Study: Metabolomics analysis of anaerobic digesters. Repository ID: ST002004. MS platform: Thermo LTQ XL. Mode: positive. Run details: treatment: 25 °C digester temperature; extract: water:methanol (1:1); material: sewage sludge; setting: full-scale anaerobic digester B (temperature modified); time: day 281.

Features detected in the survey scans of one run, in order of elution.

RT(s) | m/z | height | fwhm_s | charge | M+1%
798 | 59.060 | 3.6e4 | 4 | - | -
798 | 176.139 | 3.0e4 | 23 | - | -
798 | 180.987 | 2.7e4 | 14 | - | -
798 | 206.046 | 1.4e4 | 20 | - | -
798 | 214.084 | 1.2e4 | 18 | - | -
798 | 269.100 | 9.2e3 | 13 | - | -
800 | 112.895 | 3.2e4 | 35 | - | -
800 | 391.285 | 1.3e4 | 12 | - | -
801 | 419.276 | 4.1e4 | 37 | - | -
801 | 101.071 | 4.0e4 | 11 | - | -
802 | 101.071 | 4.1e4 | 34 | - | -
802 | 274.274 | 1.2e4 | 18 | - | -
803 | 464.306 | 1.2e4 | 44 | - | -
804 | 311.096 | 1.1e4 | 27 | - | -
804 | 98.975 | 9.2e3 | 28 | - | -
804 | 284.084 | 1.4e4 | 12 | - | -
804 | 114.892 | 9.7e3 | 28 | - | -
805 | 74.096 | 9.6e4 | 75 | - | -
805 | 325.073 | 4.9e4 | 12 | - | -
806 | 288.117 | 1.6e4 | 21 | - | -
807 | 268.097 | 3.7e4 | 10 | - | -
807 | 458.347 | 1.8e4 | 12 | - | -
808 | 118.086 | 3.6e4 | 23 | - | -
808 | 551.354 | 1.9e4 | 14 | - | -
808 | 122.964 | 1.8e4 | 7 | - | -
808 | 150.094 | 1.4e4 | 48 | - | -
809 | 309.098 | 5.2e4 | 9 | - | -
810 | 361.245 | 1.4e4 | 15 | - | -
810 | 568.332 | 9.1e3 | 21 | - | -
811 | 286.107 | 2.6e4 | 28 | - | -
811 | 82.026 | 1.7e4 | 11 | - | -
811 | 98.919 | 1.1e4 | 15 | - | -
811 | 420.280 | 1.0e4 | 8 | - | -
811 | 391.284 | 1.0e4 | 13 | - | -
812 | 146.093 | 2.0e4 | 13 | - | -
812 | 123.091 | 3.5e5 | 40 | - | -
812 | 524.306 | 1.0e4 | 20 | - | -
813 | 384.082 | 1.5e4 | 12 | - | -
813 | 310.099 | 1.3e4 | 4 | - | -
813 | 206.046 | 1.3e4 | 7 | - | -
813 | 132.101 | 1.2e4 | 12 | - | -
813 | 305.157 | 1.1e4 | 8 | - | -
813 | 370.295 | 1.1e4 | 20 | - | -
814 | 130.159 | 6.7e4 | 28 | - | -
814 | 105.042 | 5.1e4 | 21 | - | -
815 | 80.948 | 1.8e4 | 20 | - | -
815 | 267.172 | 8.9e3 | 10 | - | -
817 | 123.091 | 3.2e5 | 21 | - | -
817 | 192.141 | 1.0e5 | 106 | - | -
818 | 158.012 | 8.4e4 | 3 | - | -
818 | 309.099 | 5.2e4 | 4 | - | -
818 | 325.073 | 3.6e4 | 13 | - | -
818 | 82.026 | 1.6e4 | 38 | - | -
818 | 166.113 | 1.5e4 | 9 | - | -
819 | 158.996 | 2.6e5 | 4 | - | -
820 | 98.975 | 5.7e4 | 16 | - | -
820 | 420.971 | 2.3e4 | 5 | - | -
820 | 164.140 | 1.4e4 | 29 | - | -
820 | 146.099 | 1.3e4 | 10 | - | -
820 | 240.999 | 1.5e5 | 111 | 1 | 12
820 | 131.117 | 7.4e4 | 13 | - | -
820 | 240.015 | 2.9e4 | 22 | - | -
820 | 64.016 | 1.5e4 | 8 | - | -
820 | 90.526 | 1.3e4 | 4 | - | -
820 | 181.981 | 1.2e4 | 31 | - | -
820 | 301.984 | 1.1e4 | 9 | - | -
821 | 200.019 | 3.2e4 | 7 | - | -
821 | 496.956 | 1.6e4 | 46 | - | -
821 | 358.012 | 1.6e4 | 12 | - | -
821 | 114.091 | 1.5e4 | 20 | - | -
821 | 200.042 | 1.5e4 | 11 | - | -
821 | 158.984 | 1.3e4 | 16 | - | -
821 | 164.099 | 1.2e4 | 26 | - | -
821 | 524.305 | 1.2e4 | 19 | - | -
821 | 167.110 | 1.1e4 | 19 | - | -
822 | 339.971 | 1.5e4 | 21 | - | -
822 | 200.014 | 1.5e4 | 8 | - | -
822 | 117.113 | 1.3e4 | 31 | - | -
822 | 185.021 | 1.1e4 | 10 | - | -
823 | 165.109 | 2.2e5 | 26 | - | -
823 | 164.103 | 2.2e4 | 17 | - | -
823 | 143.994 | 1.4e4 | 16 | - | -
823 | 243.287 | 9.1e3 | 18 | - | -
824 | 158.012 | 2.2e5 | 28 | - | -
824 | 384.082 | 4.3e4 | 20 | - | -
824 | 64.015 | 1.7e4 | 7 | - | -
824 | 199.982 | 9.0e3 | 8 | - | -
825 | 260.197 | 4.3e4 | 23 | - | -
825 | 274.187 | 1.8e4 | 17 | - | -
825 | 256.951 | 1.2e4 | 10 | - | -
825 | 197.960 | 1.1e4 | 43 | - | -
825 | 81.520 | 1.1e4 | 8 | - | -
825 | 177.007 | 1.1e4 | 12 | - | -
825 | 139.991 | 1.0e4 | 15 | - | -
825 | 320.978 | 9.7e3 | 7 | - | -
825 | 139.998 | 9.6e3 | 7 | - | -
826 | 180.978 | 4.5e5 | 45 | - | -
826 | 222.005 | 1.1e5 | 42 | - | -
826 | 278.955 | 1.0e5 | 44 | 1 | 7
826 | 262.981 | 9.2e4 | 36 | - | -
826 | 420.280 | 1.0e4 | 19 | - | -
827 | 338.967 | 1.2e5 | 42 | - | -
827 | 436.944 | 1.8e4 | 12 | - | -
827 | 391.224 | 1.0e4 | 6 | - | -
828 | 200.027 | 4.0e4 | 17 | - | -
828 | 200.019 | 3.5e4 | 9 | 1 | 25
828 | 200.018 | 3.1e4 | 12 | - | -
828 | 286.106 | 1.4e4 | 4 | - | -
828 | 200.009 | 1.3e4 | 9 | - | -
828 | 217.104 | 1.2e4 | 20 | - | -
828 | 180.987 | 1.5e4 | 7 | - | -
828 | 286.122 | 1.4e4 | 22 | - | -
828 | 183.061 | 1.4e4 | 20 | - | -
828 | 213.934 | 1.0e4 | 43 | - | -
830 | 198.185 | 3.0e4 | 27 | - | -
830 | 218.943 | 1.1e4 | 7 | - | -
830 | 61.047 | 1.1e4 | 13 | - | -
830 | 180.965 | 9.1e3 | 36 | - | -
831 | 197.955 | 1.3e4 | 28 | - | -
832 | 101.071 | 4.3e4 | 20 | - | -
832 | 183.047 | 2.3e4 | 21 | - | -
832 | 301.984 | 1.1e4 | 15 | - | -
832 | 80.948 | 1.0e4 | 26 | - | -
832 | 164.125 | 9.8e3 | 10 | - | -
832 | 398.989 | 9.4e3 | 6 | - | -
833 | 523.304 | 2.2e4 | 11 | - | -
833 | 165.116 | 1.1e4 | 36 | - | -
833 | 199.180 | 9.6e3 | 5 | - | -
834 | 326.066 | 2.8e4 | 10 | - | -
834 | 96.922 | 1.9e4 | 7 | - | -
834 | 146.117 | 1.2e4 | 12 | - | -
834 | 134.044 | 9.5e3 | 20 | - | -
835 | 268.097 | 2.9e4 | 8 | - | -
836 | 120.966 | 3.4e5 | 6 | - | -
836 | 104.992 | 2.7e5 | 27 | - | -
836 | 567.328 | 2.8e4 | 12 | - | -
836 | 309.099 | 2.6e4 | 23 | - | -
836 | 112.895 | 1.7e4 | 5 | - | -
836 | 114.091 | 1.3e4 | 16 | - | -
836 | 102.034 | 9.7e3 | 8 | - | -
836 | 164.107 | 6.6e4 | 13 | - | -
836 | 98.975 | 3.8e4 | 4 | - | -
836 | 200.019 | 3.5e4 | 12 | - | -
836 | 325.072 | 2.7e4 | 11 | - | -
836 | 146.094 | 2.2e4 | 17 | - | -
836 | 200.015 | 2.0e4 | 4 | - | -
836 | 331.234 | 1.6e4 | 17 | - | -
836 | 159.999 | 1.5e4 | 7 | - | -
836 | 257.967 | 1.2e4 | 20 | - | -
836 | 155.154 | 1.0e4 | 8 | - | -
836 | 256.939 | 9.8e3 | 7 | - | -
838 | 158.984 | 2.4e4 | 6 | - | -
838 | 217.104 | 1.3e4 | 28 | - | -
838 | 151.096 | 1.2e4 | 67 | - | -
838 | 60.057 | 9.3e3 | 4 | - | -
839 | 376.932 | 1.2e4 | 19 | - | -
840 | 256.946 | 1.0e4 | 7 | - | -
841 | 180.987 | 1.7e4 | 8 | - | -
841 | 146.099 | 1.3e4 | 20 | - | -
841 | 317.218 | 1.2e4 | 8 | - | -
841 | 590.425 | 1.2e4 | 15 | - | -
841 | 185.021 | 9.5e3 | 9 | - | -
842 | 242.087 | 1.7e4 | 16 | - | -
842 | 117.113 | 1.6e4 | 15 | - | -
842 | 199.001 | 1.3e4 | 25 | - | -
843 | 200.019 | 3.0e4 | 9 | - | -
843 | 325.073 | 2.0e4 | 18 | - | -
843 | 166.113 | 1.4e4 | 20 | - | -
843 | 200.011 | 1.2e4 | 22 | - | -
844 | 77.071 | 1.8e4 | 33 | - | -
844 | 164.121 | 1.6e4 | 14 | - | -
844 | 200.030 | 1.1e4 | 12 | - | -
845 | 123.091 | 3.4e5 | 8 | - | -
845 | 120.966 | 3.0e5 | 19 | - | -
845 | 326.067 | 2.0e4 | 13 | - | -
845 | 286.120 | 1.5e4 | 16 | - | -
845 | 391.284 | 1.3e4 | 13 | - | -
845 | 143.994 | 1.2e4 | 11 | - | -
845 | 347.229 | 1.1e4 | 5 | - | -
845 | 201.020 | 9.8e3 | 24 | - | -
845 | 200.013 | 9.4e3 | 5 | - | -
845 | 199.941 | 9.2e3 | 4 | - | -
845 | 167.110 | 8.9e3 | 5 | - | -
846 | 158.985 | 2.1e4 | 23 | - | -
846 | 256.950 | 1.4e4 | 16 | - | -
846 | 193.143 | 1.2e4 | 10 | - | -
846 | 139.988 | 1.1e4 | 18 | - | -
846 | 286.122 | 9.9e3 | 10 | - | -
847 | 114.091 | 2.0e4 | 13 | - | -
847 | 398.989 | 1.4e4 | 12 | - | -
847 | 455.348 | 1.4e4 | 36 | - | -
848 | 158.012 | 1.8e5 | 5 | - | -
848 | 130.159 | 7.1e4 | 35 | - | -
848 | 420.280 | 1.0e4 | 6 | - | -
849 | 118.086 | 2.3e4 | 10 | - | -
850 | 261.047 | 1.7e4 | 9 | - | -
850 | 194.640 | 9.0e3 | 12 | - | -
851 | 287.117 | 9.0e4 | 29 | 1 | 14
851 | 101.071 | 4.3e4 | 51 | - | -
851 | 458.347 | 1.9e4 | 49 | - | -
851 | 268.099 | 1.4e4 | 14 | - | -
851 | 268.103 | 1.2e4 | 37 | - | -
851 | 81.520 | 1.1e4 | 15 | - | -
851 | 77.071 | 2.3e4 | 9 | - | -
851 | 96.922 | 1.8e4 | 9 | - | -
851 | 112.895 | 1.7e4 | 18 | - | -
851 | 277.478 | 9.2e3 | 12 | - | -
852 | 123.091 | 4.0e5 | 22 | - | -
853 | 177.007 | 1.1e4 | 7 | - | -
853 | 508.331 | 9.3e3 | 8 | - | -
854 | 132.101 | 9.5e3 | 4 | - | -
855 | 98.965 | 1.0e4 | 10 | - | -
857 | 199.001 | 1.1e4 | 21 | - | -
857 | 320.978 | 9.6e3 | 12 | - | -
857 | 200.012 | 9.5e3 | 4 | - | -
859 | 184.045 | 4.6e5 | 3 | - | -
859 | 165.109 | 2.6e5 | 31 | - | -
859 | 164.079 | 1.3e4 | 12 | - | -
859 | 309.095 | 1.1e4 | 13 | - | -
859 | 164.121 | 1.1e4 | 5 | - | -
859 | 568.332 | 1.1e4 | 12 | - | -
859 | 79.990 | 1.7e4 | 12 | - | -
859 | 164.140 | 1.6e4 | 30 | - | -
859 | 286.107 | 1.5e4 | 20 | - | -
859 | 276.166 | 1.2e4 | 12 | - | -
859 | 256.939 | 1.2e4 | 12 | - | -
859 | 164.123 | 1.1e4 | 10 | - | -
860 | 200.019 | 4.8e4 | 20 | - | -
860 | 104.107 | 2.6e4 | 23 | - | -
860 | 267.172 | 9.5e3 | 13 | - | -
861 | 322.990 | 5.1e4 | 14 | - | -
861 | 203.040 | 2.6e4 | 10 | - | -
861 | 225.021 | 1.5e4 | 4 | - | -
861 | 368.104 | 1.2e4 | 5 | - | -
862 | 165.050 | 3.4e5 | 16 | 1 | 3
862 | 201.072 | 7.2e4 | 22 | - | -
862 | 124.095 | 1.9e4 | 7 | - | -
862 | 180.975 | 1.7e4 | 15 | - | -
862 | 158.988 | 1.1e4 | 5 | - | -
862 | 158.001 | 9.6e3 | 8 | - | -
863 | 326.067 | 1.5e4 | 37 | - | -
863 | 90.525 | 1.1e4 | 28 | - | -
863 | 153.090 | 1.0e4 | 17 | - | -
864 | 183.061 | 3.4e5 | 17 | 1 | 6
864 | 301.008 | 8.2e4 | 28 | - | -
864 | 165.000 | 3.0e4 | 17 | - | -
864 | 266.036 | 2.6e4 | 14 | - | -
864 | 284.011 | 2.1e4 | 35 | - | -
864 | 243.287 | 1.1e4 | 6 | - | -
865 | 185.046 | 6.7e4 | 16 | - | -
865 | 142.034 | 6.3e4 | 13 | 1 | 13
865 | 105.042 | 4.5e4 | 9 | - | -
865 | 338.963 | 3.5e4 | 16 | - | -
865 | 225.072 | 3.4e4 | 13 | - | -
865 | 300.024 | 3.1e4 | 25 | - | -
865 | 166.051 | 3.0e4 | 15 | - | -
865 | 158.986 | 3.0e4 | 5 | - | -
865 | 143.018 | 2.5e4 | 20 | - | -
865 | 284.046 | 1.8e4 | 15 | - | -
865 | 139.989 | 1.5e4 | 27 | - | -
865 | 143.994 | 1.3e4 | 12 | - | -
865 | 257.968 | 1.3e4 | 9 | - | -
865 | 159.015 | 1.2e4 | 19 | - | -
865 | 317.218 | 9.6e3 | 11 | - | -
865 | 184.048 | 9.4e3 | 11 | - | -
865 | 139.987 | 9.0e3 | 8 | - | -
866 | 202.056 | 1.5e5 | 17 | 1 | 14
866 | 240.986 | 2.1e4 | 32 | - | -
866 | 165.115 | 1.6e4 | 12 | - | -
866 | 458.997 | 1.0e4 | 8 | - | -
866 | 207.159 | 9.2e3 | 11 | - | -
867 | 166.106 | 1.7e5 | 120 | - | -
867 | 175.118 | 1.1e5 | 19 | - | -
867 | 98.975 | 5.7e4 | 5 | - | -
867 | 124.024 | 4.9e4 | 10 | - | -
867 | 342.034 | 1.5e4 | 24 | - | -
867 | 286.120 | 1.4e4 | 13 | - | -
867 | 283.014 | 1.4e4 | 30 | - | -
867 | 206.027 | 2.4e4 | 11 | - | -
867 | 164.080 | 1.7e4 | 19 | - | -
867 | 102.033 | 1.0e4 | 8 | - | -
867 | 590.425 | 9.4e3 | 12 | - | -
868 | 184.062 | 3.4e4 | 18 | - | -
868 | 244.067 | 1.1e4 | 6 | - | -
868 | 168.122 | 9.9e3 | 7 | - | -
869 | 282.013 | 1.2e5 | 27 | - | -
869 | 246.181 | 3.1e4 | 6 | - | -
869 | 98.975 | 2.3e4 | 4 | - | -
869 | 223.010 | 1.3e4 | 15 | - | -
869 | 203.069 | 1.2e4 | 13 | - | -
869 | 568.330 | 1.1e4 | 11 | - | -
869 | 144.032 | 1.0e4 | 19 | - | -
869 | 273.167 | 9.7e3 | 15 | - | -
869 | 199.982 | 9.4e3 | 24 | - | -
870 | 197.955 | 1.5e4 | 12 | - | -
870 | 391.284 | 1.2e4 | 26 | - | -
870 | 155.154 | 9.8e3 | 11 | - | -
870 | 202.074 | 9.1e3 | 11 | - | -
871 | 165.109 | 2.6e5 | 5 | - | -
871 | 225.022 | 1.6e4 | 18 | - | -
872 | 166.054 | 1.3e4 | 18 | - | -
872 | 330.336 | 1.2e4 | 11 | - | -
872 | 420.970 | 1.0e4 | 15 | - | -
874 | 146.099 | 2.0e4 | 17 | - | -
875 | 79.990 | 1.5e4 | 14 | - | -
875 | 339.971 | 1.3e4 | 8 | - | -
875 | 164.099 | 1.5e4 | 5 | - | -
875 | 240.975 | 1.1e4 | 12 | - | -
875 | 181.981 | 1.0e4 | 9 | - | -
876 | 398.976 | 2.1e4 | 19 | - | -
876 | 150.094 | 1.7e4 | 14 | - | -
877 | 268.097 | 2.5e4 | 14 | - | -
877 | 185.021 | 2.0e4 | 11 | - | -
877 | 458.997 | 1.2e4 | 9 | - | -
877 | 303.068 | 1.0e4 | 12 | - | -
878 | 158.983 | 2.5e4 | 8 | - | -
878 | 151.096 | 1.3e4 | 21 | - | -
878 | 203.019 | 1.0e4 | 6 | - | -
879 | 200.042 | 2.1e4 | 19 | - | -
879 | 90.526 | 2.1e4 | 11 | - | -
879 | 256.952 | 1.9e4 | 15 | - | -
879 | 572.942 | 1.6e4 | 58 | - | -
879 | 325.073 | 1.6e4 | 15 | - | -
879 | 139.986 | 1.4e4 | 11 | - | -
879 | 200.008 | 1.2e4 | 21 | - | -
879 | 114.091 | 1.2e4 | 10 | - | -
880 | 146.093 | 3.6e4 | 5 | - | -
880 | 107.031 | 1.9e4 | 10 | - | -
880 | 221.022 | 1.3e4 | 17 | - | -
880 | 167.110 | 1.1e4 | 15 | - | -
880 | 480.281 | 1.1e4 | 6 | - | -
880 | 194.638 | 9.7e3 | 84 | - | -
881 | 200.018 | 4.5e4 | 4 | - | -
881 | 286.121 | 1.0e4 | 7 | - | -
882 | 180.978 | 3.4e5 | 36 | - | -
882 | 165.109 | 2.8e5 | 19 | - | -
882 | 102.033 | 2.1e4 | 18 | - | -
882 | 86.517 | 2.1e4 | 15 | - | -
882 | 274.274 | 1.6e4 | 76 | - | -
882 | 223.010 | 1.5e4 | 10 | - | -
882 | 361.029 | 1.4e4 | 9 | - | -
882 | 162.989 | 1.3e4 | 8 | - | -
882 | 473.990 | 1.1e4 | 6 | - | -
882 | 339.971 | 9.6e3 | 7 | - | -
882 | 98.975 | 5.8e4 | 12 | - | -
882 | 60.057 | 1.3e4 | 26 | - | -
882 | 251.044 | 9.3e3 | 10 | - | -
883 | 200.029 | 2.1e4 | 25 | - | -
883 | 197.956 | 1.7e4 | 9 | - | -
883 | 355.945 | 1.6e4 | 7 | - | -
883 | 414.321 | 1.4e4 | 53 | - | -
883 | 192.544 | 1.2e4 | 6 | - | -
883 | 232.929 | 1.1e4 | 9 | - | -
884 | 256.964 | 2.7e5 | 47 | - | -
884 | 317.989 | 3.6e4 | 28 | - | -
884 | 77.071 | 2.2e4 | 31 | - | -
884 | 200.009 | 1.1e4 | 7 | - | -
884 | 262.042 | 1.1e4 | 11 | - | -
884 | 200.036 | 1.0e4 | 4 | - | -
884 | 310.092 | 9.0e3 | 5 | - | -
885 | 158.012 | 4.6e5 | 20 | - | -
885 | 201.026 | 3.4e5 | 54 | - | -
885 | 260.044 | 2.1e5 | 58 | - | -
885 | 255.989 | 2.8e4 | 8 | - | -
885 | 146.094 | 2.6e4 | 19 | - | -
885 | 307.488 | 2.3e4 | 32 | - | -
885 | 199.941 | 1.5e4 | 57 | - | -
886 | 391.224 | 1.1e4 | 15 | - | -
887 | 200.026 | 7.3e4 | 33 | - | -
887 | 257.968 | 2.2e4 | 25 | - | -
887 | 139.991 | 1.9e4 | 26 | - | -
887 | 201.020 | 1.7e4 | 11 | - | -
887 | 248.160 | 1.4e4 | 9 | - | -
888 | 204.016 | 7.5e4 | 55 | - | -
888 | 200.018 | 5.5e4 | 19 | - | -
889 | 354.941 | 1.1e5 | 89 | - | -
889 | 287.117 | 8.7e4 | 25 | 1 | 11
889 | 414.953 | 7.2e4 | 45 | - | -
889 | 277.478 | 2.6e4 | 20 | - | -
889 | 524.306 | 1.8e4 | 16 | - | -
889 | 228.494 | 1.5e4 | 20 | - | -
889 | 480.280 | 1.2e4 | 12 | - | -
889 | 240.973 | 1.1e4 | 17 | - | -
890 | 298.994 | 3.1e4 | 23 | - | -
890 | 81.520 | 2.6e4 | 27 | - | -
890 | 241.528 | 2.1e4 | 25 | - | -
890 | 208.558 | 1.8e4 | 31 | - | -
890 | 82.026 | 1.5e4 | 43 | - | -
890 | 165.013 | 1.4e4 | 19 | - | -
890 | 391.284 | 1.4e4 | 15 | - | -
890 | 256.973 | 1.1e5 | 107 | - | -
890 | 377.007 | 5.3e4 | 52 | - | -
890 | 141.005 | 3.1e4 | 47 | - | -
890 | 261.047 | 2.1e4 | 40 | - | -
890 | 611.355 | 2.1e4 | 23 | - | -
890 | 164.171 | 1.8e4 | 160 | - | -
890 | 330.897 | 1.3e4 | 6 | - | -
890 | 66.149 | 1.3e4 | 248 | - | -
890 | 153.090 | 1.3e4 | 9 | - | -
890 | 303.068 | 1.1e4 | 10 | - | -
